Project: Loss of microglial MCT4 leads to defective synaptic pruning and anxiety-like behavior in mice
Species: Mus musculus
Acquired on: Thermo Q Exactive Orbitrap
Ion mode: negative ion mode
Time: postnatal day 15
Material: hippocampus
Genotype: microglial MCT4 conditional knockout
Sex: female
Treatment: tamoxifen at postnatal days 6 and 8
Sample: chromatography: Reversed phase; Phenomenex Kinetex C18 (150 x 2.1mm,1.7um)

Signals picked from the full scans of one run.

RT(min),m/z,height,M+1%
0.81,550.897,2.0e4,-
0.81,492.912,2.0e4,-
0.81,436.927,1.5e4,-
0.81,396.983,1.3e4,-
0.81,326.911,1.3e4,-
0.81,129.966,1.2e4,-
0.81,143.969,1.1e4,-
0.81,632.880,9.1e3,-
0.81,310.934,8.1e4,-
0.81,324.913,5.6e4,-
0.81,408.912,4.8e4,-
0.81,156.998,4.8e4,-
0.81,422.890,3.7e4,-
0.81,296.958,2.9e4,-
0.81,438.904,2.9e4,-
0.81,474.883,2.6e4,-
0.81,626.831,2.4e4,-
0.81,656.819,2.3e4,-
0.81,294.924,2.2e4,-
0.81,670.836,1.9e4,-
0.81,520.868,1.9e4,-
0.81,492.873,1.7e4,-
0.81,160.967,1.6e4,-
0.81,354.925,1.5e4,-
0.81,452.901,1.4e4,-
0.82,378.921,8.8e4,-
0.82,280.944,6.5e4,-
0.82,376.906,6.0e4,-
0.82,476.898,4.8e4,-
0.82,394.895,4.4e4,-
0.82,156.997,4.2e4,-
0.82,212.956,3.9e4,-
0.82,392.880,2.8e4,-
0.82,460.867,2.8e4,-
0.82,462.883,2.7e4,-
0.82,392.901,2.7e4,-
0.82,226.936,2.6e4,-
0.82,116.977,2.5e4,-
0.82,558.844,2.4e4,-
0.82,314.980,2.4e4,-
0.82,380.919,2.2e4,-
0.82,256.947,2.1e4,-
0.82,312.932,2.0e4,-
0.82,478.896,1.7e4,-
0.82,242.950,1.4e4,-
0.82,271.081,1.4e4,-
0.82,490.878,1.4e4,-
0.82,282.942,1.2e4,-
0.82,171.005,8.5e3,-
0.83,362.890,6.4e4,-
0.83,294.903,5.6e4,-
0.83,296.918,5.6e4,-
0.83,364.906,5.5e4,-
0.83,131.081,5.1e4,-
0.83,378.864,3.6e4,-
0.83,446.909,2.5e4,-
0.83,430.878,2.5e4,-
0.83,282.903,2.4e4,-
0.83,380.880,2.3e4,-
0.83,528.855,2.3e4,-
0.83,544.829,2.0e4,-
0.83,446.852,1.8e4,-
0.83,241.091,1.7e4,-
0.83,280.927,1.6e4,-
0.83,334.896,1.5e4,-
0.83,310.898,1.4e4,-
0.83,296.901,1.3e4,-
0.83,196.946,1.2e4,-
0.83,278.043,1.2e4,-
0.83,300.890,1.2e4,-
0.83,350.872,1.0e4,-
0.83,225.061,1.0e4,-
0.83,207.968,8.9e3,-
0.83,198.961,8.7e3,-
0.84,248.939,6.0e4,-
0.84,280.887,5.8e4,-
0.84,348.875,3.9e4,-
0.84,266.929,3.4e4,-
0.84,198.941,3.0e4,-
0.84,332.901,3.0e4,-
0.84,364.848,2.1e4,-
0.84,123.979,2.1e4,-
0.84,350.890,1.9e4,-
0.84,320.880,1.8e4,-
0.84,252.892,1.6e4,-
0.84,334.916,1.5e4,-
0.84,416.862,1.3e4,-
0.84,257.065,1.3e4,-
0.84,146.951,1.2e4,-
0.84,218.992,1.2e4,-
0.84,218.022,1.1e4,-
0.84,296.882,1.1e4,-
0.84,316.927,1.1e4,-
0.84,386.852,9.1e3,-
0.84,237.988,9.1e3,-
0.84,266.872,4.9e4,-
0.84,214.048,3.2e4,-
0.84,236.918,3.2e4,-
0.84,334.859,3.0e4,-
0.84,228.064,3.0e4,-
0.84,182.909,2.9e4,-
0.84,198.074,2.8e4,-
0.84,288.874,2.5e4,-
0.84,220.944,2.4e4,-
0.84,212.090,2.4e4,-
0.84,142.997,1.8e4,-
0.84,289.067,1.8e4,-
0.84,187.119,1.7e4,-
0.84,252.913,1.7e4,-
0.84,318.885,1.6e4,-
0.84,303.083,1.6e4,-
0.84,102.961,1.6e4,-
0.84,350.833,1.5e4,-
0.84,372.836,1.1e4,-
0.84,268.870,1.1e4,-
0.84,280.908,1.1e4,-
0.84,268.887,9.9e3,-
0.84,388.867,8.3e3,-
0.84,139.974,8.0e3,-
0.84,232.902,7.3e3,-
0.85,250.897,9.4e4,-
0.85,160.948,7.1e4,-
0.85,222.902,6.1e4,-
0.85,192.957,5.2e4,-
0.85,176.983,5.1e4,-
0.85,234.923,4.9e4,-
0.85,206.928,4.3e4,-
0.85,238.876,3.0e4,-
0.85,166.935,2.9e4,-
0.85,304.848,2.9e4,-
0.85,306.864,2.7e4,-
0.85,180.951,2.4e4,-
0.85,196.925,2.3e4,-
0.85,290.890,2.3e4,-
0.85,276.853,1.8e4,-
0.85,300.964,1.8e4,-
0.85,184.925,1.3e4,-
0.85,282.866,1.2e4,-
0.85,223.972,1.2e4,-
0.85,266.892,1.2e4,-
0.85,320.822,1.1e4,-
0.85,272.970,1.1e4,-
0.85,271.998,1.1e4,-
0.85,318.864,1.1e4,-
0.85,218.949,1.1e4,-
0.85,118.956,1.0e4,-
0.85,272.901,6.9e3,-
0.85,340.956,6.7e3,-
0.85,341.039,6.1e3,-
0.86,220.887,7.0e4,-
0.86,236.861,6.0e4,-
0.86,178.933,3.0e4,-
0.86,168.951,2.5e4,-
0.86,180.930,2.3e4,-
0.86,72.968,2.1e4,-
0.86,260.879,2.0e4,-
0.86,230.913,1.8e4,-
0.86,216.897,1.7e4,-
0.86,152.977,1.7e4,-
0.86,214.939,1.4e4,-
0.86,238.859,1.3e4,-
0.86,188.902,1.3e4,-
0.86,258.953,1.2e4,-
0.86,190.954,1.1e4,-
0.86,125.009,1.1e4,-
0.86,302.890,1.1e4,-
0.86,342.825,1.0e4,-
0.86,216.928,9.8e3,-
0.86,244.905,9.6e3,-
0.86,168.017,8.4e3,-
0.86,369.021,8.1e3,-
0.86,202.912,7.8e3,-
0.86,224.900,7.4e3,-
0.86,320.843,7.4e3,-
0.86,102.955,7.4e3,-
0.86,298.889,5.5e3,-
0.87,222.134,6.9e4,10
0.87,198.904,1.8e4,-
0.87,207.998,1.2e4,-
0.87,255.987,1.1e4,-
0.87,256.995,9.8e3,-
0.87,254.874,9.1e3,-
0.87,326.941,6.2e3,-
0.87,198.049,5.8e3,-
0.88,208.118,4.0e4,-
0.88,122.035,3.2e4,-
0.88,150.946,2.9e4,-
0.88,164.956,2.5e4,-
0.88,204.912,2.5e4,-
0.88,182.930,1.9e4,-
0.88,134.924,1.3e4,-
0.88,153.066,1.3e4,-
0.88,138.940,1.3e4,-
0.88,384.995,1.2e4,-
0.88,232.892,9.9e3,-
0.88,162.959,9.2e3,-
0.88,222.885,9.2e3,-
0.88,216.918,8.8e3,-
0.88,194.876,7.7e3,-
0.88,251.989,7.2e3,-
